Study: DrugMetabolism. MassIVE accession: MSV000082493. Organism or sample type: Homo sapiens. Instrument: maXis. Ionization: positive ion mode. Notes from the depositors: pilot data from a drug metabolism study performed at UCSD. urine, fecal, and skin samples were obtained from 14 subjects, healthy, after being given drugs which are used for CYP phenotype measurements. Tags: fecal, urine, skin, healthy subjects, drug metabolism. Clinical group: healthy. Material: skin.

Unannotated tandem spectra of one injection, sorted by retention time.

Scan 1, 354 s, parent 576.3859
[155.0999, 3]
[165.1386, 2]
[167.1360, 2]
[179.1376, 2]
[189.1069, 3]
[263.2350, 2]
[265.2497, 4]
[299.2568, 2]
[322.3081, 2]
[329.3042, 2]
[338.1140, 3]
[378.2202, 2]
[393.3130, 2]
[555.3270, 2]
[557.4753, 2]
[573.3807, 4]
[573.4417, 4]
[573.7309, 2]
[573.9114, 3]
[574.3024, 3]
[574.4268, 3]
[576.3843, 100]

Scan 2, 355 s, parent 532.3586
[89.0549, 2]
[102.0623, 1]
[113.1278, 1]
[133.0818, 3]
[166.0822, 1]
[177.1116, 3]
[199.1285, 1]
[205.1037, 1]
[210.1122, 1]
[221.1285, 1]
[341.3366, 1]
[362.2327, 1]
[386.2591, 1]
[395.2264, 1]
[417.2657, 1]
[473.3245, 1]
[521.3719, 1]
[525.2849, 1]
[529.2874, 1]
[529.4235, 1]
[530.3872, 1]
[532.3593, 100]

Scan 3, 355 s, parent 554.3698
[139.1415, 3]
[195.1415, 3]
[239.2323, 2]
[249.2191, 2]
[264.0362, 2]
[277.2110, 10]
[278.2197, 5]
[295.2282, 14]
[296.2274, 6]
[433.3546, 3]
[471.3569, 5]
[510.3589, 2]
[533.4552, 4]
[550.6288, 11]
[551.3606, 2]
[551.6314, 53]
[551.8491, 3]
[552.6371, 11]
[554.3707, 100]

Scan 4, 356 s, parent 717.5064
[81.0260, 57]
[99.0767, 25]
[117.0863, 68]
[157.1016, 33]
[157.1180, 28]
[175.1306, 59]
[185.1131, 22]
[186.1224, 90]
[215.1440, 100]
[233.1759, 37]
[244.1685, 50]
[264.1825, 23]
[273.1866, 58]
[291.2145, 21]
[302.2090, 31]
[389.2523, 28]
[447.2950, 35]
[505.3311, 28]
[619.3967, 28]
[621.4178, 35]
[679.4547, 21]
[715.5413, 28]

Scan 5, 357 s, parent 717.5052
[99.0767, 33]
[101.0930, 37]
[115.0721, 47]
[117.0865, 70]
[157.0991, 34]
[175.1316, 76]
[185.1115, 29]
[186.1232, 79]
[215.1435, 100]
[233.1706, 57]
[243.1553, 30]
[244.1655, 72]
[273.1828, 69]
[302.2047, 54]
[331.2318, 51]
[389.2543, 36]
[447.2926, 58]
[505.3380, 31]
[563.3796, 40]
[621.4135, 64]
[677.4482, 32]
[679.4673, 47]

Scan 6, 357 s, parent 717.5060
[81.0245, 48]
[101.0926, 31]
[115.0730, 36]
[117.0881, 74]
[157.0979, 34]
[175.1336, 49]
[186.1227, 100]
[214.1367, 29]
[215.1436, 86]
[233.1733, 53]
[244.1640, 73]
[273.1877, 87]
[302.7098, 28]
[389.2490, 61]
[445.2761, 50]
[447.2909, 56]
[503.3174, 30]
[505.3328, 47]
[563.3743, 28]
[621.4163, 61]
[679.4614, 37]
[715.5286, 36]

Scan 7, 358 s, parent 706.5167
[87.0375, 22]
[99.0778, 17]
[108.0825, 35]
[115.0704, 31]
[117.0862, 78]
[137.1058, 39]
[166.1232, 20]
[175.1299, 85]
[195.1487, 43]
[204.1557, 58]
[233.1741, 63]
[251.1864, 18]
[262.1966, 30]
[291.2135, 34]
[320.2385, 16]
[365.1364, 100]
[366.1386, 38]
[425.3174, 28]
[702.9521, 35]
[703.4498, 20]
[703.5265, 29]
[704.5363, 17]

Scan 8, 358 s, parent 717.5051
[99.0756, 44]
[115.0725, 58]
[117.0868, 87]
[157.1029, 46]
[175.1324, 71]
[185.1137, 67]
[186.1208, 54]
[215.1453, 81]
[243.1605, 39]
[244.1625, 76]
[272.1793, 39]
[273.1907, 52]
[447.2911, 47]
[503.3167, 44]
[505.3394, 34]
[561.3574, 36]
[563.3707, 44]
[621.4210, 40]
[713.4966, 34]
[713.9733, 100]
[714.4816, 84]
[714.9758, 44]

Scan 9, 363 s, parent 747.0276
[117.0886, 53]
[157.0991, 16]
[175.1310, 62]
[176.1310, 16]
[186.1252, 20]
[214.1395, 15]
[233.1775, 21]
[244.1643, 25]
[291.2117, 17]
[302.2066, 25]
[337.1043, 20]
[389.2505, 21]
[447.2939, 29]
[505.3330, 15]
[563.3815, 32]
[622.4253, 16]
[679.4765, 17]
[743.4692, 14]
[744.5667, 23]
[744.8450, 48]
[745.1797, 100]
[745.5190, 75]

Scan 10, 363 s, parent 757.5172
[117.0881, 2]
[157.0978, 1]
[175.1311, 2]
[177.1088, 1]
[197.0807, 1]
[205.1227, 1]
[206.1392, 3]
[215.1414, 2]
[325.8865, 2]
[337.1017, 2]
[365.1650, 2]
[425.2482, 2]
[447.2865, 2]
[477.3611, 2]
[679.4545, 2]
[708.0713, 2]
[712.0897, 1]
[737.4895, 2]
[754.6050, 2]
[755.0602, 4]
[755.5436, 4]
[757.5184, 100]

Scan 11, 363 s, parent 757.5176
[101.0954, 1]
[178.9023, 1]
[186.1205, 2]
[204.0875, 1]
[215.1413, 2]
[244.1668, 1]
[302.7110, 1]
[313.2029, 1]
[337.1057, 1]
[338.1202, 1]
[365.1396, 2]
[398.3396, 1]
[445.1975, 1]
[445.2294, 2]
[445.2724, 1]
[505.3475, 1]
[637.4530, 1]
[754.0264, 1]
[754.6215, 1]
[755.0323, 2]
[755.5468, 3]
[757.5185, 100]

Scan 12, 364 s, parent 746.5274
[99.0741, 18]
[101.0920, 24]
[115.0724, 31]
[117.0877, 54]
[157.1207, 24]
[175.1287, 34]
[186.1218, 100]
[215.1438, 47]
[244.1653, 82]
[273.1846, 45]
[302.2071, 29]
[313.1959, 25]
[331.2285, 50]
[389.2515, 34]
[447.3008, 44]
[505.3286, 23]
[563.3731, 30]
[621.4177, 27]
[679.4583, 34]
[737.4957, 26]
[743.0067, 17]
[744.8566, 20]

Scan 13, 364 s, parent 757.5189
[117.0842, 1]
[157.1222, 1]
[175.1295, 2]
[215.1440, 1]
[216.1442, 1]
[234.1804, 2]
[291.2135, 1]
[337.1047, 3]
[366.1576, 1]
[496.8824, 1]
[503.3170, 1]
[621.4196, 1]
[679.4517, 1]
[737.5109, 2]
[747.0538, 1]
[753.5085, 1]
[754.4587, 1]
[755.0453, 3]
[755.5303, 3]
[755.5839, 2]
[755.9937, 2]
[757.5196, 100]

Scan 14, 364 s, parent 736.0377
[87.0392, 23]
[99.0760, 17]
[100.0799, 14]
[108.0821, 49]
[115.0715, 32]
[117.0878, 72]
[137.1033, 42]
[146.1152, 17]
[157.1180, 21]
[159.1389, 16]
[166.1250, 39]
[175.1331, 100]
[176.1351, 14]
[195.1479, 18]
[204.1537, 40]
[233.1746, 79]
[234.1794, 27]
[262.1945, 34]
[291.2167, 25]
[320.2393, 14]
[425.3173, 15]
[733.5543, 17]

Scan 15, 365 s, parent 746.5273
[81.0254, 33]
[117.0886, 63]
[157.1021, 36]
[175.1315, 81]
[186.1239, 100]
[214.1353, 50]
[215.1440, 67]
[233.1752, 38]
[244.1654, 71]
[273.1856, 86]
[302.2050, 41]
[331.2263, 50]
[389.2500, 39]
[447.2962, 65]
[505.3386, 73]
[563.3782, 55]
[621.4156, 39]
[679.4614, 50]
[737.4947, 43]
[742.9907, 61]
[743.5016, 38]
[744.8399, 71]

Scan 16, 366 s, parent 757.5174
[115.0713, 1]
[117.0845, 1]
[186.1234, 2]
[215.1426, 1]
[244.1513, 2]
[273.1721, 2]
[331.7355, 1]
[337.1054, 3]
[360.3034, 1]
[389.2588, 1]
[426.3316, 1]
[445.2469, 1]
[465.3471, 1]
[504.3202, 1]
[753.6000, 1]
[754.5338, 1]
[755.0581, 2]
[755.4543, 1]
[755.5021, 4]
[755.5516, 3]
[755.9932, 1]
[757.5181, 100]

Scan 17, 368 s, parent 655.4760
[108.0827, 3]
[133.0845, 2]
[175.1316, 4]
[186.1226, 2]
[193.1355, 3]
[195.1534, 2]
[233.1754, 5]
[235.1527, 3]
[277.2141, 3]
[337.0552, 2]
[337.1069, 37]
[338.1096, 36]
[339.1118, 8]
[369.1489, 3]
[447.2771, 3]
[448.2974, 3]
[509.4248, 3]
[529.3681, 3]
[652.4656, 4]
[653.4828, 5]
[653.5219, 5]
[655.4768, 100]

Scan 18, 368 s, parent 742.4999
[117.0872, 12]
[156.0924, 9]
[175.1295, 10]
[215.1447, 11]
[239.0948, 9]
[243.1588, 13]
[247.8300, 9]
[272.1830, 12]
[293.2167, 9]
[299.0639, 15]
[313.2022, 8]
[387.2341, 12]
[430.3786, 9]
[434.3132, 9]
[445.2770, 8]
[503.2871, 8]
[679.4699, 10]
[737.4963, 11]
[739.4114, 9]
[739.5723, 18]
[740.5837, 12]
[742.4917, 100]

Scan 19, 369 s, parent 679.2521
[337.1057, 52]
[338.1071, 13]
[365.1372, 100]
[366.1417, 19]
[677.4472, 7]
[677.4963, 9]

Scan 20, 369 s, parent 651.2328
[337.1048, 100]
[338.1086, 26]
[339.1103, 5]

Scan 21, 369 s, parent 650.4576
[157.1206, 5]
[337.1044, 100]
[338.1049, 14]

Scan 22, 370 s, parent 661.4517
[171.1377, 7]
[175.1378, 8]
[186.1222, 14]
[200.1143, 8]
[203.0888, 8]
[351.2266, 7]
[365.1293, 8]
[405.2166, 7]
[425.3176, 7]
[427.0434, 7]
[495.2638, 9]
[534.4716, 7]
[593.3348, 8]
[607.3936, 8]
[618.0391, 7]
[640.4467, 9]
[644.4288, 9]
[657.4839, 16]
[658.4979, 15]
[659.3627, 7]
[659.5008, 26]
[661.4490, 100]

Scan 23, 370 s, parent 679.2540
[337.1031, 45]
[338.1069, 15]
[365.1362, 100]
[366.1389, 21]
[677.4624, 12]
[677.5701, 7]

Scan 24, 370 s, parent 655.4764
[102.1024, 1]
[108.0822, 1]
[175.1300, 1]
[185.1156, 1]
[337.1064, 18]
[338.1094, 22]
[339.1083, 4]
[423.3592, 2]
[506.3493, 1]
[509.4124, 1]
[652.4271, 1]
[653.5176, 1]
[655.4760, 100]

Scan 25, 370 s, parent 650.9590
[337.1047, 100]
[338.1091, 17]

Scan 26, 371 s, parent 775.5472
[115.0726, 40]
[117.0885, 79]
[157.0971, 21]
[157.1206, 30]
[159.1368, 21]
[175.1280, 39]
[185.1151, 29]
[186.1230, 87]
[206.1364, 23]
[215.1456, 65]
[233.1768, 55]
[244.1634, 69]
[273.1863, 100]
[302.2080, 23]
[331.2249, 22]
[337.1037, 27]
[389.2567, 23]
[445.2798, 31]
[505.3452, 30]
[563.3729, 46]
[621.4156, 26]
[737.5015, 34]

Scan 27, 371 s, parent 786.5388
[113.9445, 2]
[117.0880, 3]
[184.0712, 2]
[186.1221, 3]
[273.1891, 3]
[302.2076, 3]
[365.1362, 13]
[366.1357, 2]
[445.2320, 2]
[570.5171, 2]
[617.3281, 3]
[679.4679, 2]
[782.6003, 2]
[783.0386, 2]
[783.2319, 2]
[783.5314, 4]
[783.5937, 5]
[783.8676, 6]
[784.0720, 3]
[784.1998, 3]
[784.5699, 4]
[786.5390, 100]

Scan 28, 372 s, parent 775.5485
[101.0919, 40]
[115.0721, 27]
[117.0861, 96]
[175.1302, 74]
[185.1159, 23]
[186.1227, 100]
[215.1421, 72]
[233.1754, 48]
[243.1555, 25]
[244.1649, 84]
[273.1847, 88]
[302.2083, 47]
[302.7082, 22]
[331.2277, 45]
[360.2538, 26]
[387.2349, 22]
[389.2556, 26]
[447.2914, 35]
[505.3325, 45]
[621.4218, 35]
[679.4662, 25]
[737.5075, 23]

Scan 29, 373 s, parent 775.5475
[81.0266, 23]
[99.0760, 30]
[101.0925, 22]
[117.0877, 58]
[157.0992, 46]
[175.1313, 47]
[185.1172, 31]
[186.1238, 98]
[215.1415, 66]
[233.1758, 29]
[244.1666, 100]
[273.1866, 60]
[302.2058, 74]
[302.7085, 21]
[331.2272, 47]
[389.2551, 31]
[447.2943, 36]
[505.3337, 22]
[563.3768, 33]
[621.4179, 25]
[679.4510, 24]
[737.4992, 21]

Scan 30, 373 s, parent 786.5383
[261.2214, 1]
[273.1866, 1]
[291.1913, 1]
[365.1391, 4]
[366.1435, 1]
[447.2956, 1]
[503.3270, 1]
[604.5350, 1]
[605.5389, 1]
[631.0797, 1]
[679.4661, 1]
[735.4902, 1]
[775.5373, 1]
[783.0529, 1]
[783.1826, 1]
[783.5367, 3]
[783.5862, 3]
[783.8959, 2]
[784.0659, 4]
[784.2066, 1]
[784.5532, 4]
[786.5382, 100]

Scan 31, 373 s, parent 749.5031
[108.0822, 5]
[113.0565, 4]
[157.1220, 4]
[175.1061, 4]
[175.1360, 6]
[209.1214, 3]
[261.1295, 4]
[273.1878, 4]
[273.2331, 4]
[276.9383, 3]
[337.1080, 8]
[423.3710, 10]
[424.3741, 4]
[505.3411, 3]
[673.5394, 3]
[715.5068, 4]
[745.5024, 11]
[745.8475, 12]
[746.1768, 5]
[746.5784, 4]
[747.5528, 5]
[749.4998, 100]

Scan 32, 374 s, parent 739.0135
[101.0556, 100]
[117.0899, 25]
[178.1057, 24]
[186.1252, 24]
[197.1167, 22]
[207.1265, 19]
[217.1426, 27]
[233.1737, 17]
[267.1767, 49]
[275.1855, 31]
[277.2090, 16]
[342.2164, 29]
[351.2232, 21]
[371.2365, 22]
[409.2646, 36]
[429.1006, 17]
[438.2838, 25]
[496.3309, 40]
[496.8342, 17]
[505.3302, 17]
[699.9859, 18]
[735.4983, 19]

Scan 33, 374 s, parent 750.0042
[87.0369, 4]
[99.1112, 4]
[101.0535, 3]
[117.0882, 7]
[137.1042, 6]
[175.1077, 3]
[175.1307, 7]
[195.1437, 6]
[233.1741, 8]
[236.1519, 4]
[240.0226, 4]
[273.1778, 5]
[291.2044, 4]
[322.7204, 4]
[337.1089, 6]
[365.1438, 3]
[423.3639, 6]
[679.4641, 3]
[685.3989, 7]
[746.1696, 4]
[747.0237, 10]
[750.0028, 100]

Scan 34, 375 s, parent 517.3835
[101.0905, 41]
[108.0811, 47]
[117.0883, 87]
[161.9987, 48]
[173.0738, 72]
[196.1337, 44]
[203.1004, 37]
[204.1611, 35]
[209.1535, 39]
[225.1577, 37]
[233.1140, 55]
[233.1480, 43]
[234.1120, 41]
[253.1406, 36]
[262.1266, 37]
[272.1566, 44]
[348.9849, 37]
[365.1400, 63]
[391.2992, 48]
[515.0669, 36]
[515.3795, 100]
[515.4451, 48]

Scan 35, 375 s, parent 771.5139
[81.0257, 13]
[87.0388, 17]
[99.0749, 20]
[117.0882, 33]
[157.0997, 29]
[157.1205, 12]
[175.1306, 16]
[186.1239, 24]
[215.1453, 21]
[233.1744, 18]
[244.1658, 35]
[273.1880, 22]
[302.2121, 20]
[313.1989, 14]
[389.2522, 14]
[447.2931, 25]
[505.3306, 35]
[563.3809, 18]
[679.4566, 13]
[691.4976, 18]
[769.6736, 39]
[771.5200, 100]

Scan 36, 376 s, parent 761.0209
[87.0411, 14]
[99.0732, 16]
[101.0901, 24]
[108.0830, 52]
[115.0721, 42]
[117.0866, 56]
[137.1039, 35]
[166.1267, 30]
[175.1297, 100]
[176.1354, 20]
[204.1519, 39]
[224.1656, 14]
[233.1739, 65]
[234.1693, 19]
[262.1972, 36]
[287.1819, 18]
[291.2151, 32]
[337.1119, 15]
[417.2497, 13]
[425.3059, 14]
[445.2287, 14]
[533.3257, 21]

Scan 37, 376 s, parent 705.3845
[171.1358, 4]
[180.1276, 4]
[183.0597, 4]
[205.1223, 7]
[275.1666, 5]
[303.1880, 5]
[317.1773, 4]
[365.0338, 5]
[365.1367, 100]
[366.1352, 15]
[625.4860, 8]
[689.4969, 5]
[702.5248, 7]
[702.8031, 5]
[703.5145, 8]
[705.3807, 92]

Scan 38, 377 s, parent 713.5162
[81.0656, 5]
[115.1498, 4]
[119.0842, 3]
[177.1133, 5]
[185.1036, 3]
[203.0869, 4]
[205.1941, 3]
[273.1858, 3]
[337.0977, 4]
[349.2591, 4]
[358.1856, 4]
[365.1392, 4]
[466.4571, 4]
[525.3491, 3]
[567.4638, 9]
[627.3483, 4]
[658.3739, 3]
[672.9551, 3]
[696.4506, 3]
[699.4897, 4]
[711.5900, 11]
[713.5165, 100]

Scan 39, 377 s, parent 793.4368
[117.0869, 9]
[157.1210, 6]
[175.1344, 24]
[204.1478, 6]
[233.1492, 6]
[233.1726, 10]
[247.0514, 7]
[255.1679, 11]
[259.1708, 6]
[262.2009, 6]
[272.1609, 7]
[329.7634, 6]
[337.1166, 11]
[349.2605, 7]
[467.3112, 6]
[713.5231, 10]
[733.5389, 7]
[737.5376, 7]
[745.8282, 7]
[790.6353, 6]
[791.5773, 8]
[793.4346, 100]

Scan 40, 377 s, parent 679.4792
[337.1050, 55]
[338.1103, 9]
[365.1371, 100]
[366.1401, 25]
[367.1416, 5]
[603.4404, 8]

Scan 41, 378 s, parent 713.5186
[123.0360, 1]
[157.1296, 1]
[205.1404, 1]
[267.0617, 1]
[285.2049, 1]
[337.1066, 1]
[339.3019, 1]
[407.3428, 1]
[413.2914, 2]
[423.3620, 2]
[500.9575, 1]
[567.4564, 2]
[568.4678, 1]
[600.4933, 1]
[621.3727, 1]
[657.4044, 1]
[686.8051, 1]
[710.5664, 1]
[711.4236, 1]
[711.4713, 1]
[711.5691, 6]
[713.5185, 100]

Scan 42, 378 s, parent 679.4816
[177.1160, 5]
[337.1059, 48]
[338.1061, 14]
[365.1365, 100]
[366.1411, 16]
[603.4485, 10]

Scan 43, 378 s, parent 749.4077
[99.0732, 6]
[108.0804, 5]
[117.0926, 5]
[166.1269, 6]
[175.1095, 4]
[175.1275, 8]
[187.0749, 5]
[187.1454, 5]
[195.1458, 5]
[215.1484, 4]
[281.2650, 5]
[449.2386, 4]
[629.4623, 5]
[648.4736, 4]
[649.4867, 4]
[658.1039, 4]
[745.5170, 43]
[745.8368, 10]
[746.5631, 5]
[747.0996, 5]
[747.5034, 5]
[749.4085, 100]

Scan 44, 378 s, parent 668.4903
[99.0762, 36]
[101.0932, 21]
[108.0843, 36]
[115.0709, 26]
[117.0868, 56]
[137.1037, 30]
[157.1212, 23]
[158.1109, 10]
[175.1300, 100]
[195.1440, 14]
[206.1397, 13]
[215.1552, 30]
[233.1705, 23]
[251.1984, 15]
[279.0655, 15]
[291.2206, 10]
[337.1155, 11]
[365.1519, 17]
[448.2991, 14]
[665.4528, 23]
[666.6570, 13]
[666.6992, 15]

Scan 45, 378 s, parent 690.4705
[85.1008, 9]
[117.0855, 12]
[141.1601, 10]
[177.1600, 7]
[187.0937, 11]
[197.2175, 9]
[203.1024, 8]
[206.1435, 9]
[255.2720, 29]
[313.3195, 10]
[314.2074, 8]
[384.3138, 8]
[505.3432, 7]
[686.8021, 80]
[687.1363, 100]
[687.2763, 8]
[687.4766, 48]
[687.5312, 21]
[687.8096, 38]
[688.1406, 32]
[688.4403, 8]
[690.4661, 85]

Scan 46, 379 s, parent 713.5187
[81.0251, 1]
[99.0388, 2]
[117.0807, 1]
[181.1151, 1]
[217.0996, 1]
[224.1657, 2]
[243.1577, 1]
[245.1093, 1]
[293.1364, 1]
[294.2402, 1]
[314.0638, 1]
[316.1844, 2]
[365.1373, 2]
[368.1322, 1]
[567.4543, 6]
[674.2772, 1]
[674.3986, 1]
[677.2719, 1]
[710.4916, 2]
[711.5040, 2]
[711.5760, 2]
[713.5158, 100]

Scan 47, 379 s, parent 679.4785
[233.1734, 4]
[286.8587, 4]
[337.1029, 43]
[338.1082, 10]
[365.1367, 100]
[366.1420, 18]
[603.4387, 6]
[677.4745, 4]

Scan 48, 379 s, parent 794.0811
[99.0764, 31]
[115.0753, 25]
[117.0868, 100]
[137.1031, 23]
[153.1264, 13]
[157.1193, 25]
[166.1235, 25]
[175.1289, 47]
[204.1588, 17]
[233.1743, 62]
[247.1576, 13]
[251.1877, 15]
[262.1985, 34]
[320.1977, 14]
[337.0999, 17]
[365.1534, 21]
[425.3053, 37]
[483.3520, 14]
[673.5103, 13]
[713.5522, 21]
[714.5372, 13]
[791.5707, 13]

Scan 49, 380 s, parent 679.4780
[215.1448, 5]
[337.1035, 49]
[338.1094, 8]
[365.1367, 100]
[366.1359, 26]
[677.5705, 5]

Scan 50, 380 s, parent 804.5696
[101.0923, 39]
[115.0716, 39]
[117.0872, 59]
[157.1212, 51]
[175.1320, 86]
[186.1232, 66]
[214.1365, 37]
[215.1442, 91]
[233.1754, 55]
[244.1642, 100]
[273.1874, 66]
[302.2059, 64]
[331.2261, 31]
[331.7328, 34]
[389.2510, 34]
[505.3352, 33]
[563.3744, 66]
[621.4194, 37]
[679.4615, 52]
[737.4943, 48]
[795.5403, 34]
[801.0360, 37]

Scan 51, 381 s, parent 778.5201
[117.0861, 16]
[175.1281, 15]
[224.1644, 7]
[244.1728, 6]
[245.0556, 6]
[267.1566, 6]
[337.1096, 15]
[355.0840, 8]
[371.1062, 9]
[443.2822, 6]
[467.8102, 7]
[525.3566, 8]
[525.8523, 7]
[563.3712, 9]
[619.4142, 10]
[775.5380, 10]
[775.5952, 7]
[776.0574, 18]
[776.5453, 8]
[776.5844, 6]
[777.0131, 7]
[778.5202, 100]

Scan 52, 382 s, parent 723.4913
[117.0873, 5]
[175.1316, 4]
[327.0753, 5]
[439.2025, 10]
[495.2654, 23]
[496.2754, 5]
[551.3288, 28]
[552.3283, 13]
[553.3337, 5]
[607.3942, 37]
[608.3950, 17]
[609.3989, 4]
[663.4534, 100]
[664.4566, 36]
[665.4567, 8]
[685.4351, 31]
[686.4358, 8]

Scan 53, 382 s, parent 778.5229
[101.0645, 6]
[108.0810, 4]
[113.0678, 4]
[117.0875, 8]
[137.1017, 4]
[166.1301, 6]
[175.0607, 5]
[175.1290, 7]
[230.0329, 3]
[232.1290, 3]
[233.1744, 5]
[248.1676, 8]
[302.2533, 4]
[419.2701, 4]
[497.3310, 4]
[740.9886, 4]
[762.3163, 3]
[775.5605, 7]
[776.0494, 4]
[776.5378, 4]
[776.6323, 5]
[778.5286, 100]

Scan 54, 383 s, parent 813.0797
[101.0947, 26]
[157.1254, 25]
[175.1315, 37]
[233.1759, 39]
[273.1892, 21]
[302.2036, 32]
[337.2335, 25]
[525.3560, 18]
[552.8578, 18]
[554.8683, 26]
[582.3773, 17]
[588.2930, 18]
[621.4157, 41]
[634.5937, 45]
[652.5690, 17]
[664.4496, 32]
[679.4472, 23]
[737.4977, 25]
[762.5561, 17]
[770.6581, 17]
[810.5430, 24]
[813.0846, 100]

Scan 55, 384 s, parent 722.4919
[439.2046, 8]
[495.2661, 17]
[496.2711, 10]
[551.3275, 30]
[552.3345, 14]
[607.3929, 41]
[608.3940, 23]
[663.4528, 100]
[664.4572, 57]
[665.4599, 12]
[685.4352, 19]
[686.4359, 5]

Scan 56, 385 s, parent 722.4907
[439.2060, 4]
[495.2663, 13]
[496.2704, 4]
[551.3263, 17]
[552.3318, 9]
[607.3914, 28]
[608.3938, 10]
[663.4536, 100]
[664.4573, 51]
[665.4628, 10]
[685.4340, 13]
[686.4337, 4]

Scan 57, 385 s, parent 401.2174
[135.9761, 12]
[148.1202, 12]
[163.0753, 15]
[247.9195, 13]
[262.0522, 13]
[264.0464, 15]
[278.0769, 13]
[281.0783, 9]
[299.1698, 15]
[344.6730, 9]
[352.6799, 100]
[353.1810, 87]
[353.6772, 66]
[354.1861, 23]
[355.1712, 15]
[356.9963, 9]
[357.9956, 20]
[360.1976, 22]
[380.7218, 11]
[390.7117, 14]
[399.1721, 9]
[399.3049, 61]

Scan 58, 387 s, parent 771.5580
[109.0708, 4]
[111.0621, 7]
[139.0715, 4]
[166.1259, 7]
[175.1332, 3]
[182.9910, 6]
[195.1474, 5]
[196.9745, 4]
[207.0787, 3]
[213.0044, 3]
[229.0024, 5]
[285.0093, 7]
[427.2744, 4]
[435.2715, 4]
[551.0455, 4]
[581.3716, 3]
[607.4001, 4]
[650.9682, 3]
[663.4600, 6]
[769.5635, 4]
[769.6766, 24]
[771.5584, 100]

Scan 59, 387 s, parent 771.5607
[109.0717, 12]
[117.0869, 8]
[127.1448, 2]
[175.1102, 3]
[175.1354, 3]
[204.1450, 2]
[233.0764, 2]
[233.1690, 3]
[285.0971, 2]
[307.2682, 2]
[450.2950, 2]
[476.3575, 3]
[487.3022, 3]
[625.4922, 4]
[663.4449, 3]
[685.4372, 4]
[711.1154, 2]
[767.6178, 3]
[768.6199, 3]
[769.5513, 5]
[769.6713, 21]
[771.5594, 100]

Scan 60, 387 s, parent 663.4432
[117.0879, 7]
[175.1313, 8]
[327.0754, 6]
[383.1419, 18]
[439.2021, 35]
[495.2652, 76]
[496.2695, 29]
[551.3293, 87]
[552.3354, 37]
[607.3915, 100]
[608.3954, 50]
[609.3938, 5]

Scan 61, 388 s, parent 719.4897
[117.0877, 6]
[383.1385, 9]
[439.2031, 12]
[495.2654, 21]
[496.2642, 5]
[551.3304, 35]
[552.3363, 11]
[607.3942, 45]
[608.3946, 17]
[663.4542, 100]
[664.4566, 33]
[717.5087, 4]
[717.5453, 8]
[719.4916, 20]

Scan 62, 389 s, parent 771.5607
[103.0680, 4]
[108.0832, 4]
[117.0859, 5]
[166.1300, 5]
[175.1320, 5]
[178.9987, 8]
[210.9845, 4]
[213.0103, 4]
[254.1770, 4]
[337.1072, 7]
[349.2530, 4]
[382.1978, 3]
[423.3591, 6]
[435.2686, 4]
[581.2976, 4]
[602.9875, 4]
[628.5030, 3]
[640.5034, 4]
[769.5394, 3]
[769.6161, 5]
[769.6731, 11]
[771.5609, 100]

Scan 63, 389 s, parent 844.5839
[99.0767, 3]
[117.0880, 6]
[157.1236, 4]
[173.1527, 4]
[214.1396, 3]
[233.1674, 6]
[311.2683, 3]
[365.1352, 4]
[499.3405, 4]
[505.3416, 7]
[563.3795, 3]
[721.4567, 3]
[804.3924, 3]
[825.0054, 5]
[833.2213, 3]
[841.4437, 3]
[841.5680, 4]
[841.9181, 4]
[842.2524, 4]
[842.5883, 4]
[842.9040, 5]
[844.5815, 100]
